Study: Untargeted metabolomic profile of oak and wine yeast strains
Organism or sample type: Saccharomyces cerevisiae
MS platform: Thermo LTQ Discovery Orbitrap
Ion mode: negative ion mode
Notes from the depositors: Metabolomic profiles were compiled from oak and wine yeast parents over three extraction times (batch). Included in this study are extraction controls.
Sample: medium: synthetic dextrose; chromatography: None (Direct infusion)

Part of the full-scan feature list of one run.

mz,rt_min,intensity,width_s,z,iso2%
94.981,0.26,2.0e6,5,-,-
179.057,0.26,9.0e5,8,1,-
184.002,0.26,1.5e5,8,-,-
143.035,0.26,1.3e5,14,-,-
168.028,0.26,1.2e5,7,-,-
292.822,0.26,8.5e4,6,-,-
141.017,0.26,6.8e4,11,-,-
167.044,0.26,6.3e4,9,-,-
302.968,0.26,5.2e4,2,-,-
158.971,0.26,4.9e4,9,-,-
360.124,0.26,4.7e4,5,-,-
153.017,0.26,4.5e4,10,-,-
485.787,0.26,4.3e4,4,-,-
78.967,0.26,3.6e4,4,-,-
361.008,0.26,3.6e4,5,-,-
85.011,0.26,3.3e4,4,-,-
216.956,0.26,3.2e4,5,-,-
183.018,0.27,6.3e4,7,-,-
206.947,0.28,2.2e4,4,-,-
252.886,0.28,6.5e4,6,-,-
268.860,0.28,5.3e4,3,-,-
251.098,0.28,5.1e4,7,-,-
196.071,0.28,3.9e4,2,-,-
130.034,0.28,2.7e4,7,-,-
94.981,0.29,2.4e6,4,-,-
281.108,0.29,8.2e4,9,-,-
256.855,0.29,4.6e4,7,-,-
274.868,0.29,4.1e4,4,-,-
346.838,0.30,3.9e4,6,-,-
165.079,0.31,3.1e4,4,-,-
129.093,0.32,2.7e4,2,-,-
304.849,0.34,3.6e4,4,-,-
145.099,0.36,6.1e4,23,-,-
290.842,0.36,5.7e4,7,-,-
381.232,0.36,3.4e4,5,-,-
147.068,0.38,6.2e4,11,-,-
196.963,0.38,5.7e4,14,-,-
308.928,0.38,4.6e4,20,-,-
266.881,0.38,3.7e4,4,-,-
87.567,0.38,2.0e4,2,-,-
318.901,0.39,6.8e4,9,-,-
154.916,0.39,5.1e4,10,-,-
344.824,0.39,3.0e4,6,-,-
188.903,0.40,4.6e4,15,-,-
256.873,0.40,3.6e4,8,-,-
196.929,0.40,2.5e4,2,-,-
220.888,0.41,6.7e5,19,-,-
236.862,0.41,2.5e5,12,-,-
173.105,0.41,1.8e5,24,-,-
342.826,0.41,1.5e5,13,-,-
276.854,0.41,1.3e5,12,-,-
270.849,0.41,8.6e4,14,-,-
358.800,0.41,5.9e4,15,-,-
211.061,0.41,5.7e4,18,-,-
278.852,0.41,3.9e4,7,-,-
308.837,0.41,3.3e4,4,-,-
354.832,0.41,5.6e4,14,-,-
195.906,0.41,3.1e4,2,-,-
680.295,0.42,3.7e4,4,-,-
317.210,0.42,2.7e4,5,-,-
230.950,0.44,6.1e4,20,-,-
225.008,0.44,5.5e4,18,-,-
382.818,0.44,5.1e4,17,-,-
254.907,0.45,3.6e4,2,-,-
302.927,0.45,1.4e5,18,-,-
250.145,0.45,2.8e4,4,-,-
222.886,0.46,1.2e5,18,-,-
320.844,0.46,9.4e4,17,-,-
238.860,0.46,5.5e4,13,-,-
156.955,0.46,4.3e4,6,-,-
348.826,0.46,4.2e4,14,-,-
279.003,0.46,2.5e4,8,-,-
257.052,0.47,4.4e4,14,-,-
129.093,0.47,2.8e4,3,-,-
94.981,0.48,2.9e6,9,-,-
150.948,0.48,5.3e4,20,-,-
381.232,0.48,4.5e4,3,-,-
160.950,0.49,2.4e5,7,-,-
116.960,0.49,1.9e5,6,-,-
115.017,0.49,1.0e5,21,-,-
198.906,0.49,7.8e4,15,-,-
77.970,0.49,3.9e4,15,-,-
59.050,0.50,1.2e5,7,-,-
60.993,0.50,4.7e4,3,-,-
279.164,0.50,2.9e4,4,-,-
304.870,0.51,9.0e4,21,-,-
262.878,0.52,5.5e4,8,-,-
263.028,0.52,4.4e4,22,-,-
316.752,0.53,2.4e4,4,-,-
485.779,0.54,4.4e4,2,-,-
356.899,0.54,2.7e4,2,-,-
783.652,0.54,4.1e4,11,-,-
256.873,0.55,2.8e4,4,-,-
299.202,0.55,2.8e4,4,-,-
87.568,0.55,2.0e4,4,-,-
360.840,0.56,5.6e4,6,-,-
197.124,0.56,2.1e4,8,-,-
94.981,0.58,2.7e6,9,-,-
252.961,0.58,3.0e4,5,-,-
66.085,0.58,3.0e4,7,-,-
295.265,0.58,2.8e4,3,-,-
154.916,0.58,2.7e4,4,-,-
196.963,0.58,3.8e4,5,-,-
219.067,0.59,4.3e4,9,-,-
783.648,0.59,3.7e4,7,-,-
232.897,0.59,3.2e4,3,-,-
680.369,0.60,3.7e4,6,-,-
292.864,0.60,3.0e4,5,-,-
323.190,0.61,3.7e4,8,-,-
145.105,0.62,2.6e4,2,-,-
485.781,0.63,4.9e4,8,-,-
699.523,0.66,4.3e4,7,-,-
352.225,0.66,2.4e4,3,-,-
60.993,0.67,4.9e4,9,-,-
295.265,0.69,2.2e4,4,-,-
